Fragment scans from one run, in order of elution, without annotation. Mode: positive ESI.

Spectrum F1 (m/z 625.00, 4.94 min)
{{233.2014, 100}, {151.1232, 54}, {234.2053, 17}, {69.0453, 12}, {152.1254, 5}, {267.1624, 4}, {185.0845, 3}, {302.2113, 3}, {361.2197, 2}, {235.2085, 1}}

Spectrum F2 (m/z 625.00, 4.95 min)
{{233.2030, 100}, {151.1234, 91}, {69.0450, 38}, {302.2118, 33}, {234.2048, 29}, {267.1623, 22}, {185.0844, 16}, {152.1258, 10}, {361.2194, 9}, {269.1599, 7}}

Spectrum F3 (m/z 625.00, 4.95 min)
{{233.2024, 100}, {302.2120, 87}, {151.1234, 81}, {267.1627, 38}, {69.0451, 37}, {185.0844, 25}, {234.2050, 23}, {303.2153, 18}, {269.1602, 12}, {361.2197, 12}}

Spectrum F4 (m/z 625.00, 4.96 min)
{{302.2120, 100}, {233.2021, 78}, {151.1234, 55}, {267.1629, 49}, {185.0845, 33}, {69.0450, 28}, {303.2156, 20}, {269.1605, 16}, {234.2051, 15}, {305.2230, 14}}

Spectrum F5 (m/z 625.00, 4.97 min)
{{302.2125, 100}, {233.2019, 36}, {267.1628, 34}, {151.1234, 24}, {185.0844, 22}, {303.2168, 16}, {69.0451, 15}, {269.1603, 12}, {305.2231, 11}, {553.3198, 9}}

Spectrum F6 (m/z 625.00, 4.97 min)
{{302.2118, 100}, {267.1628, 29}, {233.2018, 22}, {185.0844, 20}, {303.2153, 16}, {151.1234, 14}, {69.0451, 10}, {269.1603, 10}, {553.3199, 9}, {305.2232, 9}}

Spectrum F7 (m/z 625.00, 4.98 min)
{{302.2122, 100}, {267.1629, 52}, {185.0845, 38}, {233.2017, 28}, {553.3198, 22}, {303.2156, 20}, {151.1233, 19}, {269.1603, 17}, {69.0451, 16}, {187.0817, 12}}

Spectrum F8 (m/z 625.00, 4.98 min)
{{267.1629, 100}, {302.2121, 90}, {185.0844, 74}, {553.3197, 50}, {233.2020, 38}, {269.1602, 32}, {151.1232, 28}, {69.0451, 27}, {187.0816, 24}, {303.2152, 18}}

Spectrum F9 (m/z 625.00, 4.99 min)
{{267.1627, 100}, {185.0844, 75}, {553.3196, 58}, {302.2119, 39}, {233.2017, 34}, {269.1601, 34}, {151.1232, 26}, {69.0449, 26}, {187.0815, 24}, {315.0869, 22}}

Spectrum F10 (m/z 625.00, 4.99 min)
{{267.1628, 100}, {185.0844, 73}, {553.3196, 58}, {315.0865, 44}, {233.2016, 34}, {269.1599, 32}, {69.0450, 26}, {151.1232, 26}, {288.1447, 25}, {300.0630, 24}}

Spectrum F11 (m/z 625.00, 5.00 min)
{{267.1630, 100}, {315.0870, 92}, {185.0846, 75}, {553.3200, 61}, {300.0634, 52}, {288.1449, 51}, {233.2021, 46}, {432.2603, 46}, {269.1603, 33}, {151.1232, 33}}

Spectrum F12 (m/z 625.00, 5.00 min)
{{315.0871, 100}, {300.0634, 58}, {288.1450, 46}, {267.1629, 45}, {432.2600, 45}, {553.3195, 34}, {185.0848, 34}, {337.0687, 34}, {233.2017, 31}, {84.0813, 29}}

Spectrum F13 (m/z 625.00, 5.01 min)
{{315.0866, 100}, {300.0630, 56}, {337.0686, 38}, {288.1445, 34}, {432.2596, 33}, {553.3192, 31}, {233.2021, 22}, {84.0811, 20}, {267.1624, 18}, {144.1019, 18}}

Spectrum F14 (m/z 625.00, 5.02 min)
{{315.0869, 100}, {300.0635, 58}, {337.0689, 41}, {553.3199, 35}, {288.1452, 25}, {432.2604, 22}, {406.2175, 20}, {281.2232, 19}, {316.0905, 17}, {233.2016, 16}}

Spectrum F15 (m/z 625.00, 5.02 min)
{{315.0867, 100}, {300.0634, 54}, {553.3198, 47}, {337.0688, 37}, {281.2228, 32}, {406.2170, 29}, {288.1446, 21}, {293.2225, 21}, {365.1937, 21}, {233.2016, 19}}

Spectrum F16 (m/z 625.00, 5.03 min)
{{315.0876, 100}, {406.2186, 71}, {281.2238, 71}, {553.3210, 70}, {300.0641, 48}, {293.2232, 43}, {84.0812, 37}, {365.1946, 35}, {69.0452, 34}, {337.0697, 30}}

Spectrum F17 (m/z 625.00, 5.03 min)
{{553.3201, 100}, {281.2231, 100}, {406.2176, 92}, {315.0870, 60}, {293.2231, 50}, {149.0238, 44}, {365.1939, 41}, {288.1450, 41}, {305.1841, 39}, {406.7187, 33}}

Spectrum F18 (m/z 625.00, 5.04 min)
{{281.2232, 100}, {406.2177, 77}, {553.3197, 67}, {149.0237, 50}, {305.1842, 48}, {288.1449, 41}, {293.2232, 35}, {365.1938, 35}, {432.2599, 29}, {406.7191, 28}}

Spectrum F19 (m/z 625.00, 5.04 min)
{{281.2231, 100}, {149.0239, 55}, {305.1844, 53}, {288.1451, 47}, {406.2184, 46}, {432.2607, 37}, {553.3201, 35}, {207.0659, 31}, {365.1943, 30}, {84.0815, 27}}

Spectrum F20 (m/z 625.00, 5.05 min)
{{281.2229, 100}, {149.0237, 68}, {305.1841, 58}, {288.1449, 51}, {432.2598, 45}, {207.0658, 37}, {84.0813, 31}, {365.1935, 28}, {199.1443, 26}, {144.1022, 25}}

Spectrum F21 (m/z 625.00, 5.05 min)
{{281.2231, 100}, {149.0238, 79}, {305.1842, 57}, {288.1451, 48}, {207.0661, 46}, {432.2603, 44}, {84.0812, 31}, {365.1942, 29}, {421.1113, 27}, {199.1444, 26}}

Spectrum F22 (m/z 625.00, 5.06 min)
{{281.2230, 100}, {149.0237, 83}, {207.0661, 47}, {305.1843, 47}, {288.1452, 40}, {365.1939, 40}, {432.2597, 31}, {421.1105, 27}, {199.1448, 26}, {229.0479, 25}}

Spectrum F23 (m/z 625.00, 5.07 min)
{{281.2230, 100}, {149.0238, 79}, {365.1937, 55}, {207.0658, 44}, {305.1843, 35}, {421.1107, 30}, {288.1449, 29}, {405.2460, 27}, {199.1447, 25}, {229.0478, 25}}

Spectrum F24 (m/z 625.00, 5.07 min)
{{281.2229, 100}, {149.0239, 77}, {365.1941, 63}, {207.0659, 48}, {350.2338, 43}, {421.1112, 41}, {405.2457, 38}, {151.0398, 36}, {229.0480, 32}, {499.1219, 30}}

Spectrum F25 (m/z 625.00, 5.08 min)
{{281.2228, 100}, {350.2335, 89}, {149.0237, 82}, {365.1938, 72}, {421.1106, 69}, {405.2462, 64}, {151.0394, 63}, {207.0659, 58}, {229.0478, 49}, {499.1217, 46}}

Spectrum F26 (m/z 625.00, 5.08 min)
{{350.2332, 100}, {405.2462, 72}, {421.1109, 71}, {563.3782, 70}, {149.0239, 69}, {281.2229, 63}, {151.0395, 61}, {333.1795, 57}, {207.0660, 50}, {229.0480, 44}}

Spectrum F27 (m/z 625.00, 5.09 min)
{{563.3785, 100}, {333.1790, 91}, {350.2336, 84}, {405.2463, 81}, {421.1109, 73}, {149.0238, 66}, {207.0659, 50}, {597.3456, 48}, {151.0397, 45}, {229.0473, 43}}

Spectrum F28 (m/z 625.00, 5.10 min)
{{333.1788, 100}, {563.3782, 81}, {405.2462, 66}, {149.0237, 55}, {421.1107, 49}, {207.0661, 41}, {597.3466, 40}, {350.2337, 36}, {229.0477, 36}, {112.1122, 30}}

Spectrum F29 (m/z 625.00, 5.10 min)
{{333.1788, 100}, {563.3782, 52}, {405.2461, 52}, {149.0237, 51}, {597.3460, 45}, {421.1109, 38}, {207.0659, 37}, {229.0477, 36}, {112.1124, 20}, {303.1689, 20}}

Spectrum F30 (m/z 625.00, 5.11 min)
{{333.1791, 100}, {149.0238, 60}, {597.3464, 58}, {405.2464, 45}, {563.3785, 44}, {207.0659, 40}, {229.0479, 37}, {421.1115, 37}, {303.1684, 22}, {112.1125, 18}}

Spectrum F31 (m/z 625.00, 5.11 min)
{{333.1790, 100}, {597.3463, 99}, {149.0238, 83}, {563.3788, 57}, {405.2467, 54}, {207.0658, 50}, {229.0478, 44}, {421.1110, 40}, {303.1686, 34}, {598.3496, 28}}

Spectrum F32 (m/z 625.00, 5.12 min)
{{597.3460, 100}, {149.0238, 65}, {333.1789, 48}, {563.3779, 47}, {405.2462, 39}, {207.0659, 36}, {303.1683, 32}, {598.3495, 27}, {229.0478, 26}, {421.1108, 23}}

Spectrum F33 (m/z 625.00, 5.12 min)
{{597.3458, 100}, {149.0237, 67}, {563.3781, 48}, {207.0661, 34}, {303.1687, 34}, {405.2461, 33}, {428.2306, 28}, {598.3492, 26}, {333.1790, 22}, {229.0480, 19}}

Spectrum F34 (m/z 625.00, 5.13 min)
{{597.3459, 100}, {149.0236, 89}, {563.3780, 63}, {428.2305, 45}, {207.0657, 42}, {405.2462, 36}, {303.1683, 35}, {598.3497, 27}, {121.0291, 26}, {229.0477, 21}}

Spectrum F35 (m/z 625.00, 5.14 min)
{{149.0238, 100}, {428.2305, 76}, {597.3457, 76}, {563.3781, 75}, {207.0659, 45}, {405.2461, 40}, {428.7319, 30}, {121.0292, 28}, {303.1682, 24}, {611.3250, 22}}

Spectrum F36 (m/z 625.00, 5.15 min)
{{428.2305, 100}, {149.0240, 64}, {563.3783, 58}, {285.0765, 50}, {597.3460, 48}, {405.2464, 42}, {428.7317, 39}, {450.2936, 39}, {429.2360, 28}, {207.0661, 27}}

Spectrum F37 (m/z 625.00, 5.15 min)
{{285.0762, 100}, {428.2301, 89}, {597.3456, 72}, {563.3777, 63}, {450.2933, 51}, {405.2459, 51}, {270.0526, 49}, {149.0237, 48}, {429.2368, 39}, {428.7315, 33}}

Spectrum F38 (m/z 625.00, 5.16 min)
{{285.0763, 100}, {597.3457, 65}, {270.0525, 48}, {563.3779, 42}, {428.2301, 37}, {405.2461, 35}, {429.2379, 33}, {450.2933, 29}, {149.0236, 24}, {299.0554, 22}}

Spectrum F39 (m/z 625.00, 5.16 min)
{{285.0763, 100}, {597.3463, 63}, {270.0529, 51}, {429.2387, 34}, {563.3782, 29}, {405.2467, 24}, {253.0504, 21}, {225.0556, 20}, {598.3499, 17}, {286.0806, 17}}

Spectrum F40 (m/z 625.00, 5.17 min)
{{285.0763, 100}, {597.3459, 59}, {270.0530, 52}, {429.2386, 38}, {253.0506, 22}, {225.0557, 20}, {286.0800, 17}, {405.2468, 17}, {563.3781, 16}, {598.3494, 16}}

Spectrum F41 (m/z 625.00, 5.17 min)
{{285.0764, 100}, {597.3459, 55}, {270.0526, 52}, {429.2385, 40}, {253.0503, 22}, {225.0552, 20}, {286.0797, 17}, {307.0583, 15}, {598.3491, 15}, {405.2462, 15}}

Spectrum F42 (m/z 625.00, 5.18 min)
{{285.0763, 100}, {270.0527, 50}, {597.3461, 45}, {429.2387, 37}, {253.0506, 21}, {225.0553, 18}, {286.0797, 17}, {267.1629, 16}, {307.0583, 15}, {185.0843, 15}}

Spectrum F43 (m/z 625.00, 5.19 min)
{{285.0764, 100}, {270.0528, 48}, {597.3458, 38}, {267.1630, 33}, {429.2384, 32}, {185.0843, 31}, {253.0503, 20}, {149.0238, 20}, {405.2462, 18}, {225.0558, 18}}

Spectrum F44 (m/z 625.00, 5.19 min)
{{285.0764, 100}, {267.1629, 73}, {185.0846, 69}, {270.0530, 49}, {469.2091, 39}, {149.0236, 39}, {597.3458, 33}, {405.2458, 30}, {429.2382, 28}, {295.2382, 28}}

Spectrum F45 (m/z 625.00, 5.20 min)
{{267.1630, 100}, {185.0847, 94}, {285.0764, 53}, {149.0234, 45}, {469.2093, 40}, {295.2384, 38}, {331.2098, 34}, {269.1604, 33}, {405.2460, 32}, {187.0812, 30}}

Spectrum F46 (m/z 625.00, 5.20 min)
{{267.1629, 100}, {185.0844, 90}, {295.2385, 39}, {269.1601, 33}, {149.0237, 32}, {331.2102, 32}, {187.0814, 29}, {405.2460, 21}, {469.2092, 19}, {111.0555, 19}}

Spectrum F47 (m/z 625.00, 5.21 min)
{{267.1629, 100}, {185.0843, 90}, {295.2389, 37}, {269.1603, 33}, {331.2101, 30}, {187.0816, 28}, {149.0236, 23}, {563.3776, 18}, {268.1667, 17}, {449.2711, 15}}

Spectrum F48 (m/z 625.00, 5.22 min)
{{267.1629, 100}, {185.0845, 89}, {331.2104, 37}, {269.1607, 33}, {295.2387, 32}, {187.0816, 28}, {563.3777, 23}, {149.0239, 21}, {450.2448, 20}, {223.2176, 18}}

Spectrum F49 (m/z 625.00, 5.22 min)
{{267.1630, 100}, {185.0845, 90}, {331.2105, 52}, {450.2445, 42}, {269.1604, 33}, {563.3784, 32}, {187.0815, 28}, {295.2385, 28}, {149.0238, 25}, {223.2173, 24}}

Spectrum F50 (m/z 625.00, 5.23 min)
{{267.1628, 100}, {450.2446, 98}, {331.2106, 88}, {185.0845, 83}, {563.3778, 49}, {223.2176, 40}, {149.0236, 38}, {450.7451, 37}, {224.2142, 36}, {449.2713, 33}}

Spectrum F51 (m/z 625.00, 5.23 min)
{{450.2443, 100}, {331.2112, 57}, {563.3787, 42}, {450.7451, 40}, {267.1633, 34}, {185.0847, 30}, {149.0239, 24}, {224.2137, 23}, {449.2720, 23}, {223.2179, 20}}

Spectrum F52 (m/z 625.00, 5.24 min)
{{450.2439, 100}, {450.7454, 42}, {331.2115, 40}, {563.3787, 37}, {449.2714, 20}, {149.0241, 19}, {319.2383, 15}, {451.2466, 15}, {133.0865, 14}, {224.2132, 14}}

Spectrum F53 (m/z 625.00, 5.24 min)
{{450.2439, 100}, {331.2108, 42}, {450.7454, 41}, {563.3783, 32}, {449.2714, 20}, {149.0241, 19}, {319.2380, 16}, {133.0868, 14}, {167.0821, 13}, {451.2465, 12}}

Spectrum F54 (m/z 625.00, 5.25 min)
{{450.2437, 100}, {331.2100, 80}, {450.7448, 41}, {563.3777, 34}, {319.2376, 29}, {449.2713, 29}, {149.0240, 28}, {133.0865, 15}, {503.1588, 15}, {510.2460, 15}}

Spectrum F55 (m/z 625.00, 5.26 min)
{{331.2095, 100}, {450.2451, 57}, {319.2380, 35}, {449.2717, 30}, {149.0239, 26}, {450.7448, 21}, {563.3779, 21}, {137.0712, 17}, {503.1585, 17}, {332.2131, 16}}

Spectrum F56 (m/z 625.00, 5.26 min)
{{331.2095, 100}, {308.2227, 32}, {319.2385, 29}, {449.2722, 25}, {450.2472, 22}, {149.0237, 20}, {290.2119, 19}, {332.2130, 16}, {503.1595, 14}, {137.0704, 13}}

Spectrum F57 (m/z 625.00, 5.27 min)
{{331.2097, 100}, {308.2224, 54}, {290.2119, 32}, {449.2722, 24}, {319.2381, 19}, {149.0241, 16}, {332.2130, 16}, {207.0658, 11}, {309.2253, 10}, {345.1888, 10}}

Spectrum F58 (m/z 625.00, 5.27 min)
{{331.2094, 100}, {308.2223, 74}, {290.2117, 45}, {449.2720, 23}, {332.2125, 15}, {309.2260, 14}, {149.0236, 13}, {303.1679, 12}, {207.0657, 11}, {319.2377, 10}}

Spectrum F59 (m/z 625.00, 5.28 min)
{{331.2096, 100}, {308.2226, 72}, {290.2119, 44}, {449.2722, 21}, {332.2131, 16}, {309.2260, 14}, {303.1687, 14}, {149.0240, 10}, {207.0662, 10}, {291.2145, 9}}

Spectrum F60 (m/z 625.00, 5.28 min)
{{331.2097, 100}, {308.2228, 47}, {290.2119, 28}, {449.2725, 18}, {303.1685, 16}, {332.2133, 16}, {309.2260, 9}, {293.2224, 9}, {149.0237, 9}, {385.1479, 8}}

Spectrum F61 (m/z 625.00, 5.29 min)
{{331.2096, 100}, {308.2228, 23}, {303.1686, 17}, {332.2133, 16}, {449.2724, 16}, {290.2123, 14}, {418.3038, 11}, {293.2225, 10}, {149.0237, 8}, {207.0660, 6}}

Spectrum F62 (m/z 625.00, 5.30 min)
{{331.2094, 100}, {418.3040, 19}, {332.2126, 16}, {303.1682, 14}, {449.2716, 13}, {293.2224, 10}, {308.2227, 8}, {149.0237, 7}, {345.1877, 7}, {112.1124, 6}}

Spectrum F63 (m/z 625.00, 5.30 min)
{{331.2097, 100}, {418.3041, 31}, {332.2134, 16}, {449.2724, 12}, {303.1686, 10}, {293.2233, 8}, {149.0240, 8}, {419.3069, 7}, {345.1884, 7}, {563.3785, 7}}

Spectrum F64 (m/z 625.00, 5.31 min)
{{331.2097, 100}, {418.3035, 44}, {332.2132, 16}, {449.2727, 13}, {419.3062, 10}, {563.3779, 10}, {149.0240, 8}, {345.1891, 8}, {112.1124, 6}, {293.2227, 6}}

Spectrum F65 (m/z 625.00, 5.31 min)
{{331.2097, 100}, {418.3015, 51}, {332.2133, 17}, {449.2723, 13}, {472.2558, 13}, {419.3048, 12}, {563.3776, 11}, {149.0239, 9}, {345.1888, 8}, {84.0815, 7}}

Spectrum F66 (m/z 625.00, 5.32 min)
{{331.2093, 100}, {418.2958, 53}, {472.2560, 24}, {332.2128, 16}, {563.3775, 13}, {449.2712, 13}, {419.2986, 12}, {84.0812, 12}, {472.7590, 10}, {288.1446, 10}}

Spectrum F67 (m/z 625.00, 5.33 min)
{{331.2093, 100}, {418.2899, 49}, {472.2562, 37}, {332.2130, 16}, {84.0812, 16}, {472.7588, 16}, {563.3778, 15}, {144.1019, 13}, {449.2722, 13}, {288.1449, 13}}

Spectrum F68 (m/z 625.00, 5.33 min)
{{331.2093, 100}, {472.2566, 59}, {418.2843, 37}, {472.7586, 25}, {332.2128, 16}, {84.0814, 16}, {563.3779, 14}, {288.1449, 13}, {144.1020, 13}, {449.2718, 12}}

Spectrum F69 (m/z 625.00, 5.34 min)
{{331.2095, 100}, {472.2567, 95}, {472.7587, 40}, {418.2829, 29}, {332.2130, 15}, {449.2724, 15}, {84.0812, 15}, {563.3784, 15}, {288.1452, 13}, {144.1019, 12}}

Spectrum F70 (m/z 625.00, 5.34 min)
{{472.2566, 100}, {331.2095, 90}, {472.7588, 41}, {418.2823, 17}, {449.2718, 16}, {332.2134, 14}, {473.2611, 14}, {469.2457, 12}, {563.3782, 12}, {329.1930, 12}}

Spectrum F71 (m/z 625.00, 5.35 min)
{{331.2094, 100}, {472.2561, 88}, {472.7581, 37}, {449.2718, 22}, {329.1935, 17}, {479.2466, 17}, {315.1501, 17}, {332.2130, 16}, {345.1884, 15}, {112.1124, 15}}

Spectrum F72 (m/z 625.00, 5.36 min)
{{331.2092, 100}, {472.2564, 50}, {449.2721, 24}, {315.1497, 23}, {472.7582, 19}, {112.1122, 18}, {329.1936, 18}, {345.1883, 17}, {332.2128, 16}, {563.3779, 16}}

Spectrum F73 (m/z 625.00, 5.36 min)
{{331.2091, 100}, {472.2552, 28}, {315.1497, 28}, {449.2715, 26}, {112.1124, 25}, {563.3775, 25}, {329.1938, 19}, {345.1890, 18}, {576.4082, 17}, {288.1455, 17}}

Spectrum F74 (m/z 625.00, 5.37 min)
{{331.2093, 100}, {563.3782, 40}, {449.2725, 36}, {112.1125, 33}, {576.4092, 33}, {418.2795, 33}, {288.1448, 29}, {315.1498, 27}, {84.0814, 27}, {493.2981, 25}}

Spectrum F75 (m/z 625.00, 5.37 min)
{{418.2801, 100}, {331.2089, 91}, {288.1451, 61}, {84.0813, 61}, {576.4089, 52}, {144.1021, 47}, {112.1122, 45}, {563.3774, 43}, {449.2718, 41}, {493.2977, 34}}

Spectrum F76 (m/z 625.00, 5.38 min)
{{418.2802, 100}, {84.0813, 56}, {288.1449, 48}, {144.1022, 43}, {331.2093, 36}, {576.4088, 34}, {112.1124, 28}, {493.2981, 24}, {419.2834, 23}, {449.2718, 22}}

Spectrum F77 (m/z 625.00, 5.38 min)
{{418.2802, 100}, {84.0812, 52}, {288.1446, 47}, {144.1020, 41}, {576.4090, 26}, {112.1124, 25}, {331.2090, 25}, {419.2839, 23}, {493.2981, 22}, {387.2003, 18}}

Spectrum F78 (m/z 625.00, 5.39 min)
{{418.2808, 100}, {84.0812, 55}, {288.1447, 55}, {247.2173, 48}, {144.1021, 48}, {493.2982, 37}, {112.1124, 32}, {576.4091, 32}, {331.2091, 28}, {384.2364, 27}}

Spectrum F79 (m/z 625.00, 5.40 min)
{{247.2172, 100}, {165.1388, 47}, {418.2801, 43}, {83.0606, 37}, {493.2974, 30}, {288.1450, 30}, {84.0812, 27}, {384.2353, 25}, {112.1125, 25}, {144.1021, 23}}

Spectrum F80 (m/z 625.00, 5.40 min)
{{247.2175, 100}, {165.1390, 46}, {83.0607, 36}, {494.2716, 20}, {248.2204, 18}, {493.2982, 17}, {112.1125, 13}, {384.2360, 12}, {451.2779, 12}, {288.1449, 11}}

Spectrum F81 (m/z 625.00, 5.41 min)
{{247.2177, 100}, {165.1389, 47}, {83.0607, 37}, {494.2708, 27}, {248.2206, 19}, {493.2978, 11}, {494.7714, 11}, {112.1125, 10}, {451.2779, 9}, {375.2361, 7}}

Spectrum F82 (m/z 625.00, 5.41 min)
{{247.2177, 100}, {165.1391, 51}, {83.0607, 39}, {494.2705, 33}, {248.2208, 20}, {494.7719, 15}, {493.2984, 10}, {112.1125, 9}, {285.0765, 8}, {375.2351, 7}}

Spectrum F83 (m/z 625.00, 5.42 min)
{{247.2176, 100}, {165.1388, 52}, {83.0607, 40}, {494.2697, 40}, {248.2203, 19}, {494.7715, 18}, {285.0763, 14}, {493.2985, 9}, {112.1124, 8}, {375.2352, 8}}

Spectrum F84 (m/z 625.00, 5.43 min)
{{247.2179, 100}, {165.1391, 54}, {494.2702, 44}, {83.0607, 43}, {248.2206, 22}, {494.7718, 20}, {285.0764, 18}, {375.2363, 8}, {493.2981, 8}, {495.2740, 7}}

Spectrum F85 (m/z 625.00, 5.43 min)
{{247.2180, 100}, {165.1388, 59}, {83.0607, 46}, {494.2700, 34}, {248.2207, 24}, {285.0763, 20}, {494.7717, 15}, {375.2357, 8}, {166.1414, 7}, {493.2986, 6}}

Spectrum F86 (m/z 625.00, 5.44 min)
{{247.2184, 100}, {165.1390, 66}, {83.0608, 50}, {248.2207, 26}, {285.0763, 23}, {494.2704, 19}, {494.7720, 8}, {375.2355, 7}, {166.1417, 7}, {205.1340, 7}}

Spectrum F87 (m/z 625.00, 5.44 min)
{{247.2182, 100}, {165.1388, 68}, {83.0608, 50}, {248.2204, 26}, {285.0760, 24}, {205.1335, 10}, {494.2706, 10}, {375.2355, 8}, {166.1415, 8}, {493.2981, 5}}

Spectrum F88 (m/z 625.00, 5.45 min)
{{247.2180, 100}, {165.1389, 62}, {83.0607, 47}, {248.2207, 25}, {285.0761, 22}, {205.1340, 13}, {375.2352, 9}, {166.1417, 7}, {493.2979, 6}, {483.1261, 6}}

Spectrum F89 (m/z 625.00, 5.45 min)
{{247.2178, 100}, {165.1390, 53}, {83.0606, 40}, {248.2207, 21}, {285.0762, 17}, {205.1339, 14}, {375.2354, 12}, {483.1265, 8}, {493.2979, 7}, {166.1417, 6}}

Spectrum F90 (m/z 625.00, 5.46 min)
{{247.2173, 100}, {165.1389, 45}, {83.0607, 36}, {375.2354, 21}, {248.2204, 18}, {205.1337, 15}, {285.0762, 14}, {493.2982, 12}, {483.1266, 11}, {112.1122, 10}}

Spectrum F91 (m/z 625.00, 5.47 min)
{{247.2172, 100}, {375.2353, 45}, {165.1388, 44}, {83.0606, 34}, {493.2988, 23}, {112.1125, 20}, {248.2203, 18}, {205.1337, 15}, {285.0762, 12}, {389.2130, 12}}

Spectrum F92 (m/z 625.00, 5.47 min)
{{247.2171, 100}, {375.2351, 97}, {165.1386, 45}, {493.2982, 44}, {112.1123, 41}, {83.0603, 35}, {389.2130, 31}, {98.0972, 24}, {363.1417, 23}, {114.0919, 20}}

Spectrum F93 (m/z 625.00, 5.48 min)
{{375.2354, 100}, {247.2175, 61}, {493.2988, 47}, {112.1123, 44}, {389.2141, 41}, {451.2775, 36}, {98.0970, 30}, {363.1430, 28}, {165.1387, 26}, {564.3615, 25}}

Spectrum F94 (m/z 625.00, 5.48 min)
{{375.2360, 100}, {451.2781, 53}, {493.2988, 52}, {305.1835, 49}, {389.2147, 48}, {112.1122, 44}, {247.2177, 42}, {363.1433, 31}, {516.2797, 30}, {98.0970, 27}}

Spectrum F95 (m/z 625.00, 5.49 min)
{{375.2356, 100}, {305.1839, 90}, {516.2813, 66}, {451.2780, 51}, {493.2987, 49}, {389.2138, 45}, {112.1126, 43}, {363.1420, 29}, {247.2172, 29}, {289.2283, 25}}

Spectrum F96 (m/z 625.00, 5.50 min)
{{305.1839, 100}, {516.2822, 85}, {375.2357, 67}, {516.7837, 36}, {493.2980, 34}, {112.1122, 29}, {389.2144, 29}, {451.2770, 26}, {303.1679, 24}, {404.2797, 24}}

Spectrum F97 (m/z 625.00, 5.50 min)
{{516.2819, 100}, {305.1840, 85}, {516.7843, 46}, {375.2353, 45}, {303.1683, 32}, {493.2984, 23}, {112.1124, 23}, {363.1425, 21}, {356.2583, 21}, {289.2275, 21}}

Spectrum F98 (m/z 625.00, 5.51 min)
{{516.2823, 100}, {305.1837, 58}, {516.7842, 46}, {303.1685, 31}, {375.2353, 27}, {356.2577, 16}, {363.1415, 15}, {112.1123, 15}, {517.2864, 15}, {289.2277, 15}}

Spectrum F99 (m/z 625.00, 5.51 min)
{{516.2825, 100}, {516.7844, 47}, {305.1837, 41}, {303.1683, 33}, {375.2352, 21}, {517.2853, 15}, {363.1424, 15}, {356.2584, 13}, {112.1127, 12}, {389.2142, 12}}

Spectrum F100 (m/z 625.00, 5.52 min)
{{516.2828, 100}, {516.7844, 46}, {303.1685, 40}, {305.1840, 32}, {375.2356, 25}, {363.1422, 19}, {112.1125, 16}, {389.2148, 16}, {479.1528, 16}, {517.2852, 15}}

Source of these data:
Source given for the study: cover crops
Setting: hydroponic
Method: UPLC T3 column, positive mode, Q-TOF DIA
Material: root exudate
Data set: CoverCrop RootExudates LCMS/MS DIA
